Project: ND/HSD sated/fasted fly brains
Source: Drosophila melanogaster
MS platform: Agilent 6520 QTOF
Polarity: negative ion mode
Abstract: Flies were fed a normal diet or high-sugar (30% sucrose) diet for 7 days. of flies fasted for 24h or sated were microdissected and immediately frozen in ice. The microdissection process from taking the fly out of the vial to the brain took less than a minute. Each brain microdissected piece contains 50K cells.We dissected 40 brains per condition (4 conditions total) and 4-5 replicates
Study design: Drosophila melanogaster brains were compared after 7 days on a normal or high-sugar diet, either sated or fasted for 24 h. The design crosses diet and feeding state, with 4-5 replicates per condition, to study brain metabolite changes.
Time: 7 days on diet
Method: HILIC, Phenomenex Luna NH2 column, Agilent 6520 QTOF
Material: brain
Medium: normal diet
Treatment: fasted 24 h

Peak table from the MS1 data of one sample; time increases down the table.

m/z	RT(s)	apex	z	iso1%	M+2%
370.868	1165	1.9e3	-	-	-
414.875	1165	1.6e3	-	-	-
171.067	1165	9.5e2	-	-	-
138.941	1165	9.3e2	-	-	-
59.015	1165	8.9e2	-	-	-
430.837	1165	8.3e2	-	-	-
579.823	1165	8.0e2	-	-	-
533.816	1165	7.3e2	-	-	-
594.774	1165	7.1e2	-	-	-
536.809	1165	6.8e2	-	-	-
364.892	1165	6.6e2	-	-	-
473.845	1166	1.4e3	-	-	-
312.901	1166	1.3e3	-	-	-
535.812	1166	9.1e2	-	-	-
552.816	1166	7.2e2	-	-	-
94.983	1166	6.8e2	-	-	-
138.983	1166	6.5e2	-	-	-
968.000	1167	9.2e2	-	-	-
490.801	1167	6.5e2	-	-	-
456.832	1168	1.7e3	-	-	-
784.148	1168	1.4e3	-	-	-
664.118	1168	1.2e3	-	-	-
259.921	1168	1.1e3	-	-	-
355.123	1168	1.1e3	-	-	-
270.880	1168	1.0e3	-	-	-
114.928	1169	7.9e2	-	-	-
595.005	1170	1.7e3	-	-	-
675.973	1170	1.4e3	-	-	-
520.021	1170	1.1e3	-	-	-
639.954	1170	1.0e3	-	-	-
528.008	1170	7.0e2	-	-	-
561.979	1171	2.0e3	1	30	48
134.048	1171	1.4e3	-	-	-
428.004	1171	1.0e3	-	-	-
605.991	1171	9.4e2	-	-	-
248.975	1171	9.1e2	-	-	-
565.954	1171	8.2e2	-	-	-
141.018	1171	8.1e2	-	-	-
708.135	1172	1.9e3	-	-	-
383.056	1172	1.3e3	-	-	-
